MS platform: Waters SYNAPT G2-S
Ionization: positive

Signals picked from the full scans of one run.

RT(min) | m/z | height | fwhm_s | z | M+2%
4.15 | 97.985 | 1.1e2 | 7 | - | -
4.16 | 209.924 | 3.2e2 | 7 | - | -
4.16 | 229.137 | 2.2e2 | 7 | - | -
4.16 | 163.033 | 1.7e2 | 8 | - | -
4.16 | 170.090 | 1.7e2 | 13 | - | -
4.16 | 192.143 | 1.5e2 | 13 | - | -
4.16 | 311.201 | 9.4e1 | 7 | - | -
4.17 | 126.965 | 2.9e2 | 6 | - | -
4.17 | 184.988 | 2.8e2 | 5 | - | -
4.17 | 138.965 | 2.4e2 | 5 | - | -
4.17 | 280.871 | 1.8e2 | 6 | - | -
4.17 | 88.974 | 9.4e1 | 4 | - | -
4.18 | 130.059 | 2.2e2 | 4 | - | -
4.18 | 118.080 | 1.8e2 | 20 | - | -
4.18 | 133.922 | 1.6e2 | 11 | - | -
4.18 | 142.952 | 1.6e2 | 8 | - | -
4.21 | 181.928 | 2.8e2 | 8 | - | -
4.21 | 172.128 | 2.3e2 | 9 | - | -
4.21 | 139.957 | 2.3e2 | 5 | - | -
4.21 | 284.233 | 7.2e1 | 5 | - | -
4.22 | 171.145 | 2.2e2 | 4 | - | -
4.23 | 166.953 | 2.4e2 | 6 | - | -
4.23 | 143.953 | 1.1e2 | 6 | - | -
4.24 | 230.889 | 3.8e2 | 9 | - | -
4.24 | 309.938 | 2.2e2 | 4 | - | -
4.24 | 156.957 | 1.4e2 | 5 | - | -
4.25 | 182.957 | 3.5e2 | 7 | - | -
4.26 | 214.913 | 4.4e2 | 11 | - | -
4.26 | 191.938 | 3.4e2 | 5 | - | -
4.26 | 219.053 | 1.7e2 | 15 | - | -
4.26 | 135.038 | 1.0e2 | 7 | - | -
4.27 | 126.980 | 1.7e2 | 5 | - | -
4.27 | 122.054 | 1.6e2 | 9 | - | -
4.27 | 179.063 | 1.2e2 | 3 | - | -
4.28 | 183.108 | 2.2e2 | 3 | - | -
4.28 | 279.864 | 1.4e2 | 7 | - | -
4.28 | 131.075 | 8.7e1 | 5 | - | -
4.28 | 125.979 | 3.3e2 | 6 | - | -
4.28 | 99.961 | 1.9e2 | 14 | - | -
4.28 | 130.960 | 1.9e2 | 5 | - | -
4.28 | 138.963 | 1.6e2 | 5 | - | -
4.28 | 173.926 | 1.5e2 | 6 | - | -
4.29 | 191.936 | 3.8e2 | 5 | - | -
4.29 | 193.927 | 1.7e2 | 9 | - | -
4.29 | 312.332 | 1.6e2 | 3 | - | -
4.30 | 184.988 | 2.3e2 | 11 | - | -
4.30 | 312.328 | 2.1e2 | 6 | - | -
4.30 | 192.945 | 1.6e2 | 4 | - | -
4.30 | 96.965 | 1.1e2 | 4 | - | -
4.31 | 284.238 | 2.3e2 | 6 | - | -
4.31 | 142.958 | 1.9e2 | 13 | - | -
4.32 | 192.938 | 2.4e2 | 5 | - | -
4.32 | 413.278 | 2.0e2 | 3 | - | -
4.32 | 383.267 | 1.2e2 | 4 | - | -
4.33 | 197.124 | 2.6e2 | 4 | - | -
4.34 | 116.968 | 2.7e2 | 4 | - | -
4.34 | 195.118 | 1.7e2 | 3 | - | -
4.34 | 247.894 | 1.7e2 | 7 | - | -
4.34 | 213.887 | 1.2e2 | 6 | - | -
4.35 | 114.963 | 2.8e2 | 5 | - | -
4.35 | 172.971 | 1.7e2 | 10 | - | -
4.36 | 112.962 | 2.0e2 | 9 | - | -
4.36 | 192.142 | 1.4e2 | 7 | - | -
4.36 | 368.274 | 1.3e2 | 5 | - | -
4.36 | 220.110 | 9.0e1 | 5 | - | -
4.36 | 114.959 | 2.2e2 | 3 | - | -
4.36 | 172.127 | 1.7e2 | 8 | - | -
4.36 | 281.101 | 1.1e2 | 6 | - | -
4.37 | 131.924 | 3.6e2 | 14 | - | -
4.37 | 161.006 | 3.2e2 | 3 | - | -
4.37 | 174.144 | 3.0e2 | 5 | - | -
4.37 | 136.925 | 2.6e2 | 5 | - | -
4.37 | 181.104 | 2.5e2 | 8 | - | -
4.37 | 222.121 | 1.5e2 | 7 | - | -
4.37 | 163.034 | 1.1e2 | 7 | - | -
4.37 | 145.028 | 1.0e2 | 5 | - | -
4.37 | 180.944 | 8.5e1 | 8 | - | -
4.38 | 284.296 | 2.2e2 | 18 | - | -
4.38 | 92.959 | 1.8e2 | 22 | - | -
4.38 | 156.958 | 1.3e2 | 4 | - | -
4.38 | 138.983 | 1.3e2 | 12 | - | -
4.39 | 301.075 | 4.2e2 | 5 | - | -
4.39 | 229.140 | 2.2e2 | 4 | - | -
4.39 | 139.957 | 1.3e2 | 10 | - | -
4.39 | 133.922 | 6.5e1 | 4 | - | -
4.42 | 124.949 | 2.1e2 | 7 | - | -
4.42 | 161.090 | 1.7e2 | 14 | - | -
4.42 | 241.881 | 1.4e2 | 17 | - | -
4.42 | 86.010 | 1.1e2 | 8 | - | -
4.43 | 126.968 | 1.2e2 | 5 | - | -
4.45 | 191.936 | 4.4e2 | 2 | - | -
4.45 | 171.144 | 3.4e2 | 10 | - | -
4.45 | 312.328 | 2.6e2 | 6 | - | -
4.45 | 141.977 | 2.4e2 | 2 | - | -
4.45 | 131.944 | 1.1e2 | 6 | - | -
4.45 | 288.924 | 9.7e1 | 4 | - | -
4.46 | 200.141 | 4.3e2 | 12 | - | -
4.46 | 232.070 | 1.5e2 | 3 | - | -
4.46 | 293.107 | 1.4e2 | 7 | - | -
4.46 | 201.884 | 1.3e2 | 13 | - | -
4.46 | 195.906 | 3.4e2 | 12 | - | -
4.46 | 114.959 | 1.7e2 | 4 | - | -
4.46 | 187.122 | 1.5e2 | 6 | - | -
4.47 | 230.887 | 3.5e2 | 18 | - | -
4.47 | 209.924 | 3.1e2 | 13 | - | -
4.47 | 158.969 | 1.3e2 | 7 | - | -
4.48 | 190.929 | 2.4e2 | 4 | - | -
4.48 | 179.059 | 2.0e2 | 3 | - | -
4.48 | 384.272 | 1.5e2 | 2 | - | -
4.49 | 138.957 | 1.9e2 | 8 | - | -
4.49 | 126.981 | 1.5e2 | 10 | - | -
4.49 | 122.053 | 1.4e2 | 3 | - | -
4.49 | 182.187 | 1.2e2 | 3 | - | -
4.49 | 210.108 | 1.9e2 | 3 | - | -
4.49 | 317.054 | 9.2e1 | 3 | - | -
4.49 | 90.969 | 6.3e1 | 5 | - | -
4.50 | 127.973 | 2.8e2 | 3 | - | -
4.50 | 172.128 | 1.7e2 | 3 | - | -
4.50 | 209.921 | 1.3e2 | 9 | - | -
4.50 | 100.924 | 1.2e2 | 4 | - | -
4.50 | 136.070 | 1.2e2 | 3 | - | -
4.50 | 229.140 | 9.6e1 | 3 | - | -
4.51 | 219.051 | 2.7e2 | 2 | - | -
4.51 | 91.048 | 1.9e2 | 4 | - | -
4.51 | 160.957 | 1.2e2 | 6 | - | -
4.51 | 250.896 | 1.2e2 | 4 | - | -
4.52 | 98.963 | 2.2e2 | 4 | - | -
4.52 | 219.931 | 2.0e2 | 6 | - | -
4.53 | 114.963 | 1.9e2 | 3 | - | -
4.53 | 255.873 | 1.3e2 | 4 | - | -
4.54 | 174.144 | 2.0e2 | 4 | - | -
4.54 | 111.085 | 1.2e2 | 6 | - | -
4.55 | 192.935 | 2.0e2 | 8 | - | -
4.55 | 130.001 | 1.9e2 | 10 | - | -
4.55 | 429.245 | 1.9e2 | 6 | - | -
4.55 | 192.138 | 1.5e2 | 3 | - | -
4.55 | 176.978 | 1.1e2 | 4 | - | -
4.56 | 100.950 | 2.8e2 | 3 | - | -
4.56 | 214.136 | 2.1e2 | 2 | - | -
4.56 | 156.958 | 9.8e1 | 4 | - | -
4.56 | 383.265 | 9.8e1 | 4 | - | -
4.56 | 282.905 | 9.0e1 | 5 | - | -
4.56 | 135.040 | 8.6e1 | 3 | - | -
4.57 | 154.976 | 2.1e2 | 6 | - | -
4.57 | 122.090 | 1.7e2 | 4 | - | -
4.57 | 236.935 | 1.1e2 | 5 | - | -
4.57 | 270.913 | 1.5e2 | 6 | - | -
4.57 | 141.929 | 1.4e2 | 6 | - | -
4.57 | 168.010 | 8.3e1 | 4 | - | -
4.58 | 192.143 | 2.4e2 | 2 | - | -
4.58 | 100.925 | 2.4e2 | 6 | - | -
4.58 | 149.017 | 2.1e2 | 8 | - | -
4.58 | 182.025 | 1.4e2 | 6 | - | -
4.59 | 233.097 | 3.7e2 | 5 | - | -
4.59 | 219.048 | 2.8e2 | 11 | - | -
4.59 | 184.989 | 2.1e2 | 6 | - | -
4.59 | 172.971 | 1.8e2 | 5 | - | -
4.59 | 312.326 | 1.2e2 | 4 | - | -
4.59 | 130.058 | 1.2e2 | 4 | - | -
4.59 | 131.943 | 9.0e1 | 9 | - | -
4.63 | 162.107 | 2.6e2 | 4 | - | -
4.63 | 181.929 | 1.8e2 | 8 | - | -
4.63 | 284.237 | 1.8e2 | 4 | - | -
4.63 | 130.960 | 1.6e2 | 20 | - | -
4.63 | 218.102 | 1.3e2 | 7 | - | -
4.63 | 229.138 | 1.3e2 | 8 | - | -
4.63 | 155.150 | 1.0e2 | 5 | - | -
4.64 | 413.267 | 1.8e2 | 5 | - | -
4.65 | 103.032 | 2.7e2 | 3 | - | -
4.65 | 177.943 | 1.8e2 | 7 | - | -
4.65 | 201.880 | 1.4e2 | 7 | - | -
4.65 | 112.963 | 1.3e2 | 10 | - | -
4.66 | 192.944 | 3.7e2 | 3 | - | -
4.66 | 194.949 | 2.0e2 | 6 | - | -
4.66 | 124.950 | 1.5e2 | 8 | - | -
4.66 | 126.980 | 1.2e2 | 11 | - | -
4.67 | 94.958 | 2.4e2 | 4 | - | -
4.67 | 214.139 | 2.1e2 | 3 | - | -
4.67 | 187.120 | 1.4e2 | 8 | - | -
4.67 | 131.945 | 1.3e2 | 5 | - | -
4.67 | 140.063 | 1.3e2 | 7 | - | -
4.67 | 179.058 | 1.2e2 | 11 | - | -
4.67 | 179.986 | 8.4e1 | 7 | - | -
4.68 | 230.887 | 3.6e2 | 15 | - | -
4.68 | 140.960 | 1.9e2 | 14 | - | -
4.68 | 98.964 | 1.8e2 | 3 | - | -
4.68 | 195.115 | 1.4e2 | 4 | - | -
4.68 | 136.070 | 8.9e1 | 9 | - | -
4.69 | 136.926 | 2.7e2 | 6 | - | -
4.69 | 114.960 | 2.5e2 | 4 | - | -
4.69 | 208.130 | 1.9e2 | 7 | - | -
4.69 | 157.021 | 1.1e2 | 6 | - | -
4.70 | 173.043 | 1.2e2 | 5 | - | -
4.70 | 192.139 | 1.1e2 | 4 | - | -
4.71 | 116.969 | 2.8e2 | 5 | - | -
4.71 | 95.966 | 2.8e2 | 9 | - | -
4.71 | 167.911 | 2.0e2 | 3 | - | -
4.71 | 174.143 | 1.8e2 | 6 | - | -
4.71 | 163.034 | 1.6e2 | 15 | - | -
4.71 | 86.012 | 1.1e2 | 7 | - | -
4.71 | 177.122 | 1.7e2 | 7 | - | -
4.71 | 152.975 | 1.5e2 | 5 | - | -
4.71 | 138.959 | 1.2e2 | 5 | - | -
4.71 | 199.143 | 1.2e2 | 5 | - | -
4.71 | 139.068 | 6.4e1 | 5 | - | -
4.72 | 130.002 | 1.7e2 | 9 | - | -
4.72 | 93.967 | 1.6e2 | 4 | - | -
4.72 | 125.074 | 7.7e1 | 4 | - | -
4.73 | 142.958 | 2.1e2 | 5 | - | -
4.73 | 220.933 | 1.5e2 | 7 | - | -
4.73 | 176.979 | 1.3e2 | 3 | - | -
4.73 | 207.981 | 1.2e2 | 4 | - | -
4.74 | 134.936 | 3.3e2 | 3 | - | -
4.74 | 229.138 | 2.0e2 | 26 | - | -
4.74 | 114.957 | 1.8e2 | 4 | - | -
4.74 | 181.103 | 1.7e2 | 31 | - | -
4.75 | 200.142 | 3.2e2 | 2 | - | -
4.75 | 383.263 | 1.6e2 | 7 | - | -
4.75 | 135.074 | 1.5e2 | 7 | - | -
4.76 | 154.979 | 2.4e2 | 5 | - | -
4.76 | 144.976 | 1.3e2 | 6 | - | -
4.76 | 281.103 | 8.2e1 | 9 | - | -
4.76 | 110.003 | 7.9e1 | 8 | - | -
4.77 | 136.915 | 2.6e2 | 4 | - | -
4.77 | 166.954 | 2.3e2 | 6 | - | -
4.77 | 177.943 | 2.0e2 | 9 | - | -
4.78 | 209.925 | 3.2e2 | 3 | - | -
4.78 | 184.987 | 2.2e2 | 7 | - | -
4.78 | 94.954 | 1.2e2 | 3 | - | -
4.78 | 413.269 | 1.0e2 | 7 | - | -
4.79 | 194.114 | 4.4e2 | 8 | - | -
4.79 | 183.108 | 4.1e2 | 5 | - | -
4.79 | 301.075 | 3.2e2 | 8 | - | -
4.79 | 218.104 | 2.1e2 | 5 | - | -
4.79 | 138.982 | 1.9e2 | 6 | - | -
4.79 | 233.076 | 1.5e2 | 2 | - | -
4.79 | 187.121 | 1.5e2 | 10 | - | -
4.79 | 90.969 | 1.4e2 | 11 | - | -
4.79 | 197.123 | 1.6e2 | 5 | - | -
4.79 | 241.882 | 1.6e2 | 8 | - | -
4.79 | 201.881 | 1.2e2 | 5 | - | -
4.79 | 154.969 | 7.4e1 | 7 | - | -
4.80 | 137.958 | 4.5e2 | 6 | - | -
4.80 | 125.979 | 3.3e2 | 5 | - | -
4.80 | 149.016 | 2.2e2 | 5 | - | -
4.80 | 136.070 | 2.2e2 | 5 | - | -
4.80 | 116.022 | 1.2e2 | 5 | - | -
4.80 | 158.081 | 9.0e1 | 5 | - | -
4.81 | 195.908 | 3.6e2 | 5 | - | -
4.81 | 170.974 | 3.1e2 | 8 | - | -
4.81 | 151.917 | 2.3e2 | 11 | - | -
4.84 | 268.909 | 4.2e2 | 5 | - | -
4.84 | 152.973 | 1.6e2 | 4 | - | -
4.84 | 145.030 | 7.8e1 | 8 | - | -
4.85 | 140.958 | 1.7e2 | 7 | - | -
4.85 | 170.090 | 1.6e2 | 13 | - | -
4.86 | 204.113 | 2.4e2 | 3 | - | -
4.86 | 139.957 | 1.3e2 | 6 | - | -
4.86 | 142.955 | 1.3e2 | 7 | - | -
4.86 | 118.079 | 1.2e2 | 12 | - | -
4.86 | 207.979 | 9.1e1 | 6 | - | -
4.87 | 109.962 | 9.4e1 | 4 | - | -
4.88 | 149.018 | 3.1e2 | 4 | - | -
4.88 | 192.936 | 2.2e2 | 5 | - | -
4.88 | 313.905 | 1.6e2 | 5 | - | -
4.89 | 301.080 | 1.9e2 | 7 | - | -
4.89 | 122.053 | 1.6e2 | 14 | - | -
4.89 | 170.112 | 1.3e2 | 7 | - | -
4.89 | 194.003 | 1.1e2 | 7 | - | -
4.90 | 140.061 | 2.0e2 | 5 | - | -
4.90 | 184.880 | 1.5e2 | 5 | - | -
4.90 | 218.108 | 1.4e2 | 4 | - | -
4.91 | 126.965 | 3.6e2 | 11 | - | -
4.91 | 174.123 | 1.0e2 | 5 | - | -
4.92 | 195.119 | 2.9e2 | 6 | - | -
4.92 | 218.104 | 2.4e2 | 13 | - | -
4.92 | 142.960 | 2.1e2 | 8 | - | -
4.92 | 112.948 | 2.0e2 | 3 | - | -
4.92 | 135.985 | 1.9e2 | 20 | - | -
4.92 | 126.980 | 1.9e2 | 8 | - | -
4.92 | 124.949 | 1.5e2 | 7 | - | -
4.92 | 112.962 | 9.6e1 | 5 | - | -
4.94 | 92.960 | 2.0e2 | 4 | - | -
4.94 | 111.084 | 1.5e2 | 5 | - | -
4.94 | 156.955 | 1.4e2 | 5 | - | -
4.95 | 116.969 | 3.0e2 | 6 | - | -
4.95 | 122.090 | 2.6e2 | 4 | - | -
4.95 | 105.026 | 2.0e2 | 26 | - | -
4.95 | 172.128 | 1.3e2 | 5 | - | -
4.95 | 193.926 | 1.1e2 | 11 | - | -
4.95 | 149.016 | 1.0e2 | 5 | - | -
4.95 | 154.985 | 1.4e2 | 6 | - | -
4.97 | 173.043 | 2.9e2 | 10 | - | -
4.97 | 95.967 | 2.8e2 | 5 | - | -
4.97 | 135.075 | 1.8e2 | 10 | - | -
4.97 | 131.997 | 1.4e2 | 3 | - | -
4.97 | 192.142 | 1.4e2 | 10 | - | -
4.97 | 70.934 | 1.4e2 | 7 | - | -
4.97 | 138.981 | 1.3e2 | 7 | - | -
4.97 | 125.101 | 1.1e2 | 16 | - | -
4.97 | 90.970 | 1.0e2 | 8 | - | -
4.98 | 214.914 | 4.4e2 | 7 | - | -
4.99 | 191.913 | 1.8e2 | 8 | - | -
4.99 | 163.105 | 1.7e2 | 8 | - | -
4.99 | 277.123 | 1.3e2 | 10 | - | -
4.99 | 115.957 | 9.2e1 | 7 | - | -
4.99 | 120.074 | 6.5e1 | 7 | - | -
5.01 | 127.972 | 2.9e2 | 9 | - | -
5.01 | 130.002 | 1.7e2 | 17 | - | -
5.01 | 233.071 | 1.6e2 | 11 | - | -
5.01 | 279.862 | 1.3e2 | 7 | - | -
5.01 | 296.906 | 1.3e2 | 7 | - | -
5.01 | 293.112 | 9.7e1 | 7 | - | -
5.02 | 190.929 | 3.2e2 | 13 | - | -
5.02 | 133.921 | 1.1e2 | 12 | - | -
5.02 | 189.015 | 8.9e1 | 13 | - | -
5.02 | 96.964 | 6.9e1 | 13 | - | -
5.06 | 233.075 | 2.1e2 | 13 | - | -
5.06 | 245.893 | 1.3e2 | 7 | - | -
5.07 | 184.880 | 1.9e2 | 8 | - | -
5.07 | 161.091 | 1.6e2 | 10 | - | -
5.08 | 172.971 | 2.4e2 | 8 | - | -
5.08 | 199.145 | 2.4e2 | 9 | - | -
5.09 | 126.967 | 2.9e2 | 7 | - | -
5.09 | 161.006 | 2.3e2 | 14 | - | -
5.09 | 141.930 | 1.8e2 | 6 | - | -
5.09 | 201.883 | 1.8e2 | 24 | - | -
5.10 | 114.960 | 2.3e2 | 12 | - | -
5.10 | 131.923 | 2.1e2 | 3 | - | -
5.10 | 143.953 | 1.5e2 | 4 | - | -
5.10 | 220.930 | 1.2e2 | 4 | - | -
5.10 | 101.957 | 9.2e1 | 5 | - | -
5.10 | 195.120 | 2.9e2 | 2 | - | -
5.10 | 138.984 | 2.4e2 | 4 | - | -
5.10 | 284.296 | 2.0e2 | 6 | - | -
5.10 | 118.080 | 1.7e2 | 2 | - | -
5.10 | 156.957 | 1.4e2 | 7 | - | -
5.10 | 176.979 | 1.2e2 | 9 | - | -
5.11 | 383.261 | 1.4e2 | 3 | - | -
5.11 | 149.089 | 1.3e2 | 3 | - | -
5.11 | 144.988 | 1.3e2 | 8 | - | -
5.11 | 139.957 | 1.2e2 | 7 | - | -
5.12 | 209.977 | 1.7e2 | 4 | - | -
5.13 | 140.961 | 4.3e2 | 4 | - | -
5.13 | 98.965 | 2.2e2 | 11 | - | -
5.13 | 268.912 | 1.7e2 | 4 | - | -
5.13 | 136.106 | 1.7e2 | 4 | - | -
5.13 | 138.957 | 1.6e2 | 12 | - | -
5.13 | 131.943 | 1.5e2 | 11 | - | -
5.13 | 384.269 | 1.4e2 | 7 | - | -
5.13 | 144.976 | 1.2e2 | 15 | - | -
5.14 | 104.001 | 4.3e2 | 5 | - | -
5.14 | 125.980 | 4.0e2 | 3 | - | -
5.14 | 191.934 | 2.6e2 | 6 | - | -
5.14 | 88.946 | 1.6e2 | 5 | - | -
5.15 | 302.198 | 2.2e2 | 4 | - | -
5.15 | 122.090 | 1.2e2 | 9 | - | -
5.16 | 92.959 | 1.7e2 | 4 | - | -
5.16 | 241.032 | 9.5e1 | 5 | - | -
5.17 | 140.956 | 1.7e2 | 5 | - | -
5.17 | 302.076 | 9.7e1 | 5 | - | -
5.18 | 173.043 | 4.2e2 | 4 | - | -
5.18 | 102.006 | 4.1e2 | 3 | - | -
5.18 | 485.369 | 3.4e2 | 5 | - | -
5.18 | 181.928 | 2.7e2 | 6 | - | -
5.18 | 140.063 | 1.9e2 | 8 | - | -
5.18 | 243.181 | 1.8e2 | 4 | - | -
5.18 | 193.135 | 1.4e2 | 4 | - | -
5.18 | 149.018 | 2.4e2 | 3 | - | -
5.18 | 199.177 | 1.3e2 | 12 | - | -
5.18 | 193.926 | 1.1e2 | 6 | - | -
5.19 | 177.123 | 1.9e2 | 11 | - | -
5.20 | 111.961 | 2.4e2 | 3 | - | -
5.20 | 122.053 | 1.5e2 | 4 | - | -
5.20 | 384.274 | 1.5e2 | 6 | - | -
5.20 | 222.123 | 1.1e2 | 6 | - | -
5.21 | 114.959 | 3.0e2 | 4 | - | -
5.21 | 171.142 | 2.9e2 | 7 | - | -
5.21 | 99.962 | 2.0e2 | 11 | - | -
5.21 | 208.941 | 1.9e2 | 9 | - | -
5.21 | 241.882 | 1.3e2 | 5 | - | -
5.21 | 161.090 | 1.2e2 | 6 | - | -
5.22 | 192.947 | 2.7e2 | 5 | - | -
5.22 | 114.964 | 2.3e2 | 10 | - | -
5.22 | 176.978 | 1.5e2 | 6 | - | -
5.22 | 236.935 | 1.0e2 | 6 | - | -
5.23 | 109.963 | 1.5e2 | 6 | - | -
5.23 | 204.115 | 1.5e2 | 6 | - | -
5.23 | 111.964 | 1.3e2 | 9 | - | -
5.26 | 157.997 | 2.1e2 | 7 | - | -
5.26 | 413.268 | 1.7e2 | 10 | - | -
5.26 | 90.969 | 1.2e2 | 6 | - | -
5.26 | 135.986 | 1.0e2 | 9 | - | -
5.27 | 172.129 | 2.8e2 | 8 | - | -
5.27 | 102.007 | 2.1e2 | 6 | - | -
5.27 | 279.865 | 2.0e2 | 7 | - | -
5.27 | 179.912 | 1.7e2 | 7 | - | -
5.27 | 222.958 | 1.4e2 | 5 | - | -
5.27 | 126.980 | 1.2e2 | 6 | - | -
5.28 | 171.145 | 3.6e2 | 8 | - | -
